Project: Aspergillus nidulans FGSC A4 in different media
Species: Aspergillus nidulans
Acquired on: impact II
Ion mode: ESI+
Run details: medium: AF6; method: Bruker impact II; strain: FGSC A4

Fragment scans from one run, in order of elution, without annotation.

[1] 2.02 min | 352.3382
(123.041 : 43)
(131.926 : 31)
(136.031 : 38)
(138.959 : 33)
(141.049 : 35)
(141.951 : 30)
(155.946 : 30)
(172.035 : 37)
(172.857 : 43)
(179.009 : 30)
(180.018 : 30)
(183.150 : 33)
(185.957 : 39)
(191.852 : 30)
(194.985 : 31)
(206.818 : 36)
(210.917 : 35)
(233.879 : 34)
(235.927 : 33)
(246.811 : 29)
(250.110 : 30)
(251.085 : 29)
(252.926 : 34)
(253.882 : 31)
(262.148 : 30)
(266.081 : 29)
(267.128 : 42)
(269.328 : 30)
(280.855 : 43)
(281.146 : 39)
(289.788 : 37)
(316.829 : 30)
(319.064 : 39)
(349.183 : 100)
(349.906 : 33)
(350.187 : 42)

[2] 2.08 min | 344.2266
(133.079 : 57)
(136.058 : 31)
(140.029 : 34)
(152.064 : 40)
(155.103 : 70)
(162.988 : 32)
(166.046 : 30)
(168.029 : 52)
(184.914 : 46)
(188.125 : 33)
(188.917 : 39)
(192.907 : 38)
(197.017 : 30)
(197.063 : 32)
(198.072 : 31)
(199.011 : 100)
(204.995 : 55)
(211.138 : 61)
(212.022 : 57)
(215.026 : 29)
(215.809 : 29)
(215.967 : 36)
(224.861 : 35)
(233.188 : 29)
(233.978 : 36)
(237.012 : 37)
(239.880 : 42)
(241.853 : 31)
(251.039 : 30)
(252.098 : 30)
(253.047 : 33)
(263.079 : 30)
(276.893 : 80)
(279.817 : 32)
(284.293 : 78)
(317.152 : 33)

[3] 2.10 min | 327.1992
(113.985 : 12)
(129.972 : 13)
(140.064 : 12)
(145.060 : 12)
(150.918 : 13)
(156.869 : 12)
(159.002 : 12)
(164.973 : 12)
(167.102 : 12)
(169.998 : 17)
(178.922 : 15)
(180.178 : 12)
(180.864 : 16)
(181.861 : 15)
(182.992 : 13)
(185.877 : 13)
(189.001 : 12)
(189.083 : 13)
(189.870 : 14)
(193.017 : 15)
(201.042 : 53)
(202.047 : 20)
(203.148 : 12)
(204.134 : 14)
(206.079 : 13)
(208.938 : 14)
(215.070 : 23)
(223.068 : 12)
(225.074 : 18)
(229.833 : 12)
(232.931 : 12)
(238.104 : 13)
(241.096 : 14)
(270.276 : 13)
(279.092 : 100)
(310.137 : 15)

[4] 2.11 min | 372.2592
(137.968 : 31)
(150.988 : 30)
(158.993 : 37)
(160.985 : 57)
(174.964 : 71)
(174.987 : 30)
(177.989 : 37)
(178.993 : 29)
(184.003 : 29)
(186.963 : 31)
(190.069 : 44)
(191.969 : 30)
(194.112 : 29)
(203.998 : 31)
(215.808 : 29)
(215.824 : 29)
(216.977 : 100)
(218.113 : 29)
(218.975 : 39)
(224.854 : 30)
(225.837 : 34)
(226.051 : 67)
(227.126 : 35)
(234.883 : 40)
(236.125 : 31)
(239.136 : 49)
(239.934 : 33)
(242.036 : 33)
(247.200 : 30)
(254.954 : 36)
(257.947 : 34)
(259.069 : 31)
(279.025 : 37)
(281.065 : 32)
(285.083 : 31)
(314.065 : 29)

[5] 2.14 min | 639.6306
(119.030 : 25)
(129.102 : 21)
(133.046 : 33)
(149.038 : 19)
(157.135 : 34)
(169.134 : 18)
(175.148 : 15)
(187.148 : 17)
(194.992 : 23)
(196.059 : 15)
(203.179 : 14)
(241.231 : 24)
(242.233 : 29)
(245.227 : 17)
(270.094 : 18)
(281.261 : 18)
(287.041 : 15)
(288.904 : 20)
(295.277 : 17)
(296.284 : 18)
(301.148 : 14)
(303.003 : 14)
(311.311 : 90)
(312.316 : 26)
(313.309 : 21)
(329.324 : 100)
(330.326 : 39)
(332.052 : 17)
(350.886 : 21)
(371.001 : 15)
(387.309 : 25)
(442.817 : 14)
(445.203 : 14)
(605.429 : 32)
(606.422 : 18)
(623.290 : 15)

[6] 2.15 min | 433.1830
(134.935 : 14)
(143.967 : 14)
(149.019 : 29)
(159.085 : 24)
(167.911 : 14)
(178.997 : 17)
(196.060 : 33)
(203.047 : 23)
(221.878 : 18)
(225.042 : 14)
(229.115 : 21)
(230.138 : 19)
(238.950 : 16)
(240.073 : 14)
(244.057 : 15)
(249.979 : 15)
(252.956 : 14)
(254.928 : 15)
(255.968 : 14)
(256.056 : 20)
(256.260 : 33)
(258.132 : 18)
(285.140 : 21)
(286.881 : 17)
(289.009 : 16)
(302.792 : 15)
(307.853 : 15)
(316.984 : 41)
(334.992 : 26)
(339.805 : 16)
(340.804 : 19)
(373.127 : 14)
(396.190 : 16)
(415.173 : 100)
(416.172 : 17)
(433.183 : 21)

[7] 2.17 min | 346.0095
(112.094 : 9)
(156.133 : 7)
(172.130 : 22)
(174.987 : 9)
(177.106 : 7)
(186.119 : 8)
(211.141 : 11)
(218.862 : 7)
(221.135 : 10)
(227.197 : 14)
(239.145 : 12)
(239.233 : 18)
(243.004 : 16)
(250.997 : 11)
(256.048 : 7)
(258.029 : 15)
(265.251 : 15)
(274.117 : 7)
(281.111 : 8)
(282.276 : 8)
(283.171 : 11)
(283.282 : 15)
(284.954 : 7)
(285.970 : 7)
(291.083 : 8)
(294.904 : 8)
(295.903 : 9)
(302.017 : 14)
(308.262 : 7)
(314.276 : 10)
(325.290 : 46)
(326.292 : 19)
(327.200 : 100)
(328.204 : 25)
(329.324 : 7)
(346.007 : 8)

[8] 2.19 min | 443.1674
(120.075 : 22)
(166.082 : 100)
(169.999 : 16)
(174.963 : 19)
(175.082 : 22)
(196.061 : 37)
(197.957 : 24)
(200.068 : 48)
(212.920 : 21)
(214.067 : 15)
(215.971 : 32)
(216.977 : 32)
(217.093 : 48)
(221.088 : 15)
(229.012 : 19)
(229.926 : 21)
(230.047 : 15)
(233.979 : 38)
(234.987 : 42)
(235.105 : 42)
(235.906 : 19)
(244.095 : 22)
(246.073 : 34)
(246.899 : 17)
(247.021 : 14)
(249.984 : 19)
(250.079 : 16)
(263.101 : 60)
(277.118 : 24)
(281.114 : 16)
(287.098 : 28)
(313.940 : 15)
(314.948 : 25)
(323.121 : 33)
(330.959 : 16)
(332.956 : 24)

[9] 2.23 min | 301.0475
(143.114 : 21)
(153.123 : 10)
(158.111 : 29)
(182.946 : 11)
(187.105 : 7)
(192.026 : 7)
(207.024 : 11)
(217.955 : 8)
(221.222 : 9)
(223.074 : 8)
(226.014 : 8)
(239.144 : 7)
(242.245 : 12)
(244.937 : 14)
(247.238 : 24)
(247.893 : 13)
(254.247 : 8)
(255.041 : 14)
(257.245 : 60)
(258.248 : 13)
(262.854 : 13)
(262.958 : 10)
(263.861 : 9)
(265.251 : 39)
(267.264 : 8)
(282.278 : 100)
(283.174 : 19)
(283.280 : 23)
(284.288 : 9)
(285.294 : 10)
(287.197 : 10)
(298.130 : 10)
(298.239 : 7)
(298.310 : 10)
(299.258 : 12)
(299.308 : 12)

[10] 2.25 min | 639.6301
(119.029 : 41)
(127.087 : 16)
(133.044 : 31)
(135.025 : 31)
(149.038 : 16)
(153.158 : 12)
(171.154 : 20)
(178.997 : 25)
(196.059 : 18)
(211.141 : 21)
(227.216 : 17)
(251.272 : 15)
(253.016 : 16)
(259.240 : 16)
(267.994 : 13)
(291.126 : 15)
(308.059 : 12)
(311.310 : 92)
(312.314 : 13)
(329.323 : 100)
(330.325 : 32)
(369.880 : 12)
(382.022 : 14)
(384.856 : 13)
(387.877 : 19)
(402.892 : 15)
(410.992 : 15)
(424.044 : 14)
(427.112 : 14)
(438.970 : 12)
(483.842 : 15)
(506.715 : 12)
(605.429 : 14)
(606.435 : 15)
(607.423 : 13)
(639.637 : 15)

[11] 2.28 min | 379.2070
(213.156 : 2)
(217.151 : 18)
(218.153 : 2)
(259.163 : 100)
(260.166 : 14)
(295.163 : 9)
(296.168 : 3)
(343.186 : 6)
(361.196 : 3)
(367.197 : 2)
(379.207 : 10)

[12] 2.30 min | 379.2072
(114.086 : 51)
(118.081 : 3)
(140.065 : 8)
(144.062 : 4)
(150.087 : 19)
(156.060 : 9)
(160.092 : 9)
(161.064 : 3)
(161.096 : 4)
(167.152 : 3)
(172.149 : 4)
(176.962 : 3)
(180.098 : 23)
(195.146 : 4)
(196.092 : 9)
(198.107 : 40)
(203.050 : 6)
(213.155 : 15)
(214.159 : 5)
(216.120 : 100)
(217.127 : 4)
(217.151 : 24)
(218.154 : 7)
(225.043 : 4)
(226.104 : 4)
(232.071 : 7)
(234.132 : 5)
(236.124 : 5)
(244.116 : 7)
(249.157 : 11)
(259.164 : 30)
(260.167 : 9)
(261.019 : 5)
(295.163 : 24)
(296.167 : 11)
(337.177 : 4)

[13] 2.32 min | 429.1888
(210.073 : 7)
(232.950 : 7)
(267.134 : 54)
(275.069 : 7)
(282.276 : 13)
(282.956 : 17)
(286.911 : 9)
(286.953 : 12)
(291.134 : 23)
(292.132 : 9)
(299.057 : 11)
(300.964 : 9)
(309.142 : 100)
(310.146 : 20)
(311.951 : 7)
(312.997 : 10)
(316.985 : 16)
(332.962 : 9)
(333.009 : 8)
(333.144 : 8)
(334.958 : 11)
(334.992 : 12)
(342.201 : 7)
(345.143 : 19)
(346.160 : 7)
(354.873 : 8)
(372.195 : 7)
(372.880 : 7)
(375.152 : 7)
(393.158 : 7)
(406.859 : 7)
(409.254 : 9)
(411.223 : 7)
(415.254 : 11)
(427.253 : 9)
(429.190 : 20)

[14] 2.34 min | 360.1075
(172.028 : 36)
(183.107 : 40)
(185.994 : 30)
(187.002 : 35)
(189.118 : 43)
(211.927 : 32)
(212.925 : 53)
(213.155 : 63)
(215.137 : 80)
(227.123 : 35)
(232.075 : 51)
(242.149 : 39)
(244.938 : 100)
(246.942 : 53)
(248.934 : 30)
(249.071 : 40)
(258.026 : 43)
(258.962 : 42)
(261.017 : 80)
(261.142 : 40)
(264.964 : 41)
(279.026 : 32)
(283.094 : 32)
(287.028 : 30)
(302.017 : 64)
(307.100 : 35)
(313.216 : 30)
(316.984 : 55)
(323.011 : 30)
(323.073 : 31)
(323.129 : 30)
(325.292 : 93)
(341.176 : 49)
(343.060 : 31)
(344.846 : 32)
(346.009 : 36)

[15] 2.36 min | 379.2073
(114.086 : 94)
(118.083 : 19)
(146.055 : 15)
(150.089 : 13)
(155.979 : 13)
(160.093 : 19)
(175.930 : 13)
(180.021 : 15)
(186.919 : 16)
(193.030 : 20)
(196.093 : 27)
(198.109 : 37)
(199.111 : 13)
(200.964 : 13)
(201.126 : 17)
(203.048 : 18)
(205.088 : 15)
(206.061 : 14)
(208.058 : 13)
(213.156 : 38)
(216.120 : 100)
(217.125 : 18)
(217.152 : 16)
(234.979 : 13)
(244.061 : 14)
(245.119 : 16)
(251.046 : 16)
(255.229 : 15)
(259.162 : 46)
(260.166 : 14)
(261.017 : 15)
(262.025 : 27)
(281.065 : 15)
(295.165 : 24)
(295.192 : 24)
(296.166 : 28)

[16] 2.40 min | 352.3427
(127.087 : 37)
(134.092 : 33)
(144.060 : 39)
(151.144 : 25)
(158.019 : 41)
(159.979 : 27)
(170.906 : 26)
(172.008 : 27)
(187.867 : 26)
(187.980 : 62)
(190.896 : 32)
(191.017 : 27)
(199.073 : 34)
(203.180 : 27)
(213.028 : 26)
(217.077 : 28)
(219.854 : 26)
(221.969 : 40)
(222.949 : 26)
(223.038 : 32)
(224.001 : 33)
(224.067 : 28)
(224.996 : 28)
(227.083 : 29)
(227.198 : 100)
(228.042 : 29)
(234.008 : 27)
(234.960 : 27)
(246.072 : 29)
(247.834 : 26)
(257.220 : 31)
(262.069 : 28)
(277.890 : 30)
(277.976 : 26)
(307.872 : 30)
(336.193 : 44)

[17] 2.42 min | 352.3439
(123.075 : 34)
(125.127 : 34)
(127.089 : 55)
(137.072 : 34)
(140.065 : 54)
(142.069 : 47)
(145.058 : 36)
(149.089 : 38)
(152.034 : 45)
(156.008 : 56)
(159.070 : 33)
(160.986 : 39)
(166.979 : 36)
(167.028 : 34)
(181.092 : 41)
(187.978 : 68)
(191.974 : 37)
(195.026 : 32)
(201.990 : 34)
(203.990 : 58)
(214.938 : 32)
(224.009 : 42)
(227.104 : 42)
(227.197 : 100)
(229.991 : 35)
(231.134 : 38)
(232.929 : 35)
(234.924 : 34)
(243.106 : 54)
(248.115 : 33)
(250.068 : 41)
(252.029 : 45)
(254.086 : 34)
(255.012 : 37)
(260.823 : 38)
(305.027 : 32)

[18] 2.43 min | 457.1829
(116.104 : 28)
(155.105 : 37)
(162.089 : 28)
(166.083 : 63)
(173.132 : 40)
(180.098 : 35)
(181.098 : 27)
(194.076 : 44)
(203.959 : 41)
(209.006 : 45)
(227.115 : 81)
(231.109 : 77)
(237.119 : 29)
(242.009 : 36)
(242.994 : 46)
(243.932 : 36)
(246.092 : 39)
(253.095 : 38)
(255.110 : 54)
(256.036 : 42)
(258.032 : 41)
(273.121 : 82)
(277.113 : 71)
(286.928 : 39)
(291.114 : 33)
(301.115 : 30)
(301.896 : 29)
(302.018 : 100)
(304.787 : 36)
(308.000 : 29)
(310.155 : 27)
(319.130 : 29)
(326.056 : 43)
(340.949 : 32)
(346.010 : 56)
(357.048 : 28)

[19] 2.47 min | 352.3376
(127.088 : 16)
(129.104 : 7)
(143.118 : 7)
(147.114 : 8)
(161.130 : 6)
(168.177 : 8)
(171.152 : 15)
(184.001 : 8)
(185.168 : 27)
(197.169 : 7)
(199.184 : 17)
(203.178 : 9)
(213.200 : 13)
(217.193 : 8)
(227.216 : 31)
(231.212 : 10)
(239.215 : 8)
(241.232 : 26)
(245.227 : 14)
(249.256 : 6)
(255.248 : 8)
(259.243 : 12)
(273.260 : 7)
(283.281 : 8)
(287.276 : 9)
(295.835 : 7)
(301.290 : 14)
(309.296 : 18)
(311.311 : 98)
(312.313 : 35)
(329.322 : 100)
(330.324 : 27)
(331.324 : 7)
(336.193 : 8)
(337.181 : 10)
(352.339 : 12)

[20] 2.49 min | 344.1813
(127.034 : 46)
(145.078 : 34)
(155.102 : 57)
(169.012 : 49)
(169.066 : 40)
(169.093 : 52)
(172.126 : 41)
(173.006 : 38)
(178.118 : 34)
(178.992 : 45)
(180.045 : 35)
(183.108 : 40)
(184.984 : 36)
(188.073 : 33)
(189.052 : 36)
(190.872 : 38)
(190.993 : 35)
(195.955 : 35)
(199.013 : 77)
(200.987 : 42)
(205.880 : 35)
(212.019 : 44)
(215.968 : 37)
(226.870 : 39)
(230.873 : 100)
(237.154 : 39)
(245.084 : 35)
(248.830 : 38)
(276.893 : 77)
(283.163 : 38)
(284.293 : 49)
(288.158 : 37)
(300.043 : 38)
(313.203 : 52)
(325.292 : 42)
(327.075 : 40)

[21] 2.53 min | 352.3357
(111.111 : 41)
(125.128 : 36)
(129.105 : 51)
(143.117 : 78)
(146.054 : 86)
(149.037 : 38)
(155.100 : 38)
(158.981 : 43)
(159.117 : 36)
(165.011 : 38)
(169.912 : 36)
(174.879 : 36)
(175.033 : 39)
(185.111 : 41)
(186.947 : 43)
(189.858 : 63)
(190.868 : 42)
(200.181 : 43)
(205.054 : 41)
(211.005 : 43)
(211.139 : 45)
(211.188 : 42)
(227.196 : 59)
(227.877 : 37)
(235.961 : 41)
(242.065 : 41)
(245.053 : 40)
(249.070 : 43)
(264.117 : 51)
(267.079 : 63)
(278.889 : 45)
(280.130 : 50)
(281.264 : 38)
(291.884 : 41)
(336.200 : 42)
(339.408 : 100)

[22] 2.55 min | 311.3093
(114.965 : 34)
(119.093 : 42)
(123.076 : 41)
(130.971 : 35)
(139.002 : 36)
(139.973 : 34)
(140.961 : 34)
(151.034 : 39)
(152.024 : 45)
(152.067 : 39)
(160.990 : 45)
(164.030 : 34)
(165.064 : 46)
(167.870 : 40)
(168.865 : 100)
(169.098 : 44)
(177.944 : 37)
(181.988 : 34)
(189.018 : 36)
(190.081 : 37)
(195.113 : 43)
(195.952 : 41)
(196.058 : 44)
(198.958 : 61)
(200.855 : 56)
(202.873 : 34)
(210.875 : 63)
(216.059 : 36)
(221.010 : 34)
(226.107 : 40)
(227.884 : 39)
(238.119 : 37)
(254.865 : 45)
(256.259 : 75)
(262.791 : 34)
(270.276 : 39)

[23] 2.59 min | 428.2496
(133.079 : 50)
(138.048 : 26)
(155.066 : 65)
(161.053 : 27)
(166.080 : 27)
(168.106 : 29)
(169.998 : 42)
(180.026 : 33)
(187.091 : 49)
(194.044 : 26)
(208.103 : 31)
(211.005 : 29)
(217.102 : 100)
(220.945 : 30)
(229.982 : 31)
(232.981 : 30)
(233.038 : 29)
(252.068 : 46)
(254.093 : 33)
(256.962 : 39)
(262.969 : 26)
(263.029 : 40)
(279.129 : 30)
(290.960 : 30)
(293.148 : 29)
(294.195 : 29)
(294.829 : 32)
(310.162 : 40)
(325.255 : 46)
(327.874 : 31)
(334.998 : 42)
(342.968 : 26)
(355.835 : 27)
(387.002 : 28)
(414.227 : 27)
(415.176 : 27)

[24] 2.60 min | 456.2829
(126.087 : 24)
(128.101 : 22)
(155.102 : 80)
(170.906 : 22)
(196.061 : 23)
(204.011 : 25)
(207.145 : 23)
(211.140 : 41)
(211.948 : 35)
(214.084 : 24)
(215.133 : 23)
(217.104 : 22)
(223.036 : 26)
(223.994 : 25)
(224.981 : 25)
(226.050 : 34)
(228.073 : 23)
(233.980 : 25)
(239.831 : 23)
(241.049 : 24)
(242.116 : 27)
(242.983 : 39)
(243.004 : 42)
(249.984 : 23)
(256.259 : 30)
(264.958 : 23)
(268.117 : 31)
(287.015 : 25)
(302.016 : 100)
(306.143 : 23)
(311.165 : 29)
(331.102 : 27)
(338.188 : 28)
(344.914 : 38)
(347.177 : 27)
(398.091 : 25)

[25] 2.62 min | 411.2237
(132.944 : 39)
(151.036 : 39)
(155.982 : 38)
(156.065 : 38)
(169.997 : 44)
(181.012 : 44)
(183.973 : 44)
(186.964 : 42)
(189.086 : 43)
(196.927 : 46)
(200.037 : 47)
(201.119 : 100)
(210.987 : 40)
(211.141 : 79)
(215.019 : 46)
(215.901 : 43)
(219.126 : 39)
(235.115 : 51)
(247.202 : 46)
(251.835 : 38)
(253.087 : 71)
(257.080 : 38)
(257.831 : 39)
(263.030 : 44)
(264.063 : 45)
(275.852 : 41)
(275.991 : 45)
(277.074 : 50)
(293.844 : 38)
(298.951 : 55)
(308.892 : 38)
(311.166 : 68)
(313.110 : 41)
(323.074 : 39)
(324.921 : 38)
(372.173 : 62)

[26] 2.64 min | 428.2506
(134.092 : 35)
(155.066 : 100)
(162.086 : 62)
(175.930 : 31)
(188.979 : 29)
(194.954 : 29)
(195.118 : 39)
(196.060 : 33)
(197.126 : 30)
(201.062 : 29)
(209.124 : 43)
(211.139 : 31)
(212.046 : 48)
(212.941 : 29)
(214.939 : 33)
(215.879 : 44)
(219.107 : 30)
(220.877 : 35)
(220.929 : 30)
(228.966 : 37)
(230.068 : 31)
(231.028 : 55)
(232.112 : 36)
(234.905 : 31)
(239.905 : 29)
(249.878 : 33)
(256.961 : 63)
(257.863 : 30)
(259.992 : 30)
(265.851 : 41)
(268.865 : 31)
(274.867 : 34)
(280.069 : 29)
(281.025 : 32)
(310.180 : 29)
(316.981 : 34)

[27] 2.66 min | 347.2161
(123.964 : 12)
(137.103 : 10)
(149.041 : 11)
(156.991 : 11)
(157.958 : 12)
(164.981 : 10)
(168.098 : 17)
(171.967 : 12)
(172.129 : 11)
(174.107 : 10)
(177.052 : 10)
(184.000 : 10)
(185.989 : 12)
(187.103 : 14)
(188.124 : 100)
(189.126 : 16)
(190.915 : 12)
(194.975 : 12)
(198.962 : 11)
(199.012 : 14)
(203.052 : 10)
(205.056 : 12)
(205.998 : 12)
(207.906 : 10)
(211.026 : 11)
(218.927 : 16)
(227.069 : 17)
(227.197 : 25)
(228.200 : 15)
(229.208 : 11)
(264.166 : 11)
(268.918 : 12)
(276.894 : 22)
(279.091 : 14)
(284.297 : 12)
(303.279 : 10)

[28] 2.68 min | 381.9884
(132.097 : 22)
(195.119 : 100)
(198.093 : 32)
(203.048 : 29)
(203.946 : 55)
(227.953 : 33)
(232.073 : 24)
(244.060 : 25)
(247.891 : 34)
(251.946 : 49)
(258.884 : 59)
(259.161 : 35)
(264.024 : 27)
(264.916 : 26)
(265.965 : 26)
(267.928 : 22)
(268.937 : 24)
(269.956 : 36)
(270.965 : 37)
(302.018 : 24)
(306.048 : 24)
(319.834 : 23)
(329.778 : 24)
(332.956 : 27)
(335.158 : 26)
(336.196 : 24)
(339.158 : 30)
(346.008 : 53)
(351.069 : 23)
(355.195 : 42)
(360.207 : 22)
(361.141 : 22)
(361.326 : 22)
(363.155 : 23)
(363.309 : 34)
(380.171 : 31)

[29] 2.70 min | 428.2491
(120.077 : 26)
(133.044 : 13)
(133.080 : 30)
(133.922 : 9)
(134.091 : 11)
(151.092 : 19)
(154.042 : 10)
(155.065 : 21)
(155.102 : 18)
(156.106 : 12)
(162.086 : 100)
(173.077 : 13)
(177.060 : 11)
(177.108 : 29)
(195.118 : 14)
(198.071 : 15)
(199.092 : 13)
(212.922 : 9)
(231.977 : 11)
(237.979 : 11)
(246.110 : 10)
(255.130 : 11)
(256.963 : 11)
(259.886 : 9)
(260.826 : 11)
(261.130 : 13)
(264.120 : 20)
(267.131 : 16)
(272.795 : 10)
(277.797 : 13)
(295.189 : 11)
(309.141 : 14)
(336.861 : 13)
(345.143 : 14)
(352.927 : 11)
(411.224 : 10)

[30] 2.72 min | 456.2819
(136.069 : 44)
(155.102 : 41)
(162.025 : 42)
(167.015 : 42)
(172.127 : 77)
(173.077 : 43)
(194.972 : 41)
(211.139 : 51)
(214.941 : 57)
(243.039 : 45)
(243.942 : 49)
(244.938 : 54)
(245.060 : 54)
(249.028 : 44)
(253.093 : 43)
(258.027 : 100)
(259.050 : 69)
(261.039 : 68)
(262.025 : 46)
(262.134 : 62)
(270.039 : 59)
(273.944 : 49)
(291.112 : 76)
(291.858 : 48)
(292.834 : 67)
(297.028 : 46)
(302.016 : 57)
(304.941 : 57)
(316.984 : 44)
(322.952 : 49)
(337.200 : 48)
(346.010 : 48)
(355.039 : 49)
(359.107 : 53)
(399.136 : 45)
(411.220 : 58)
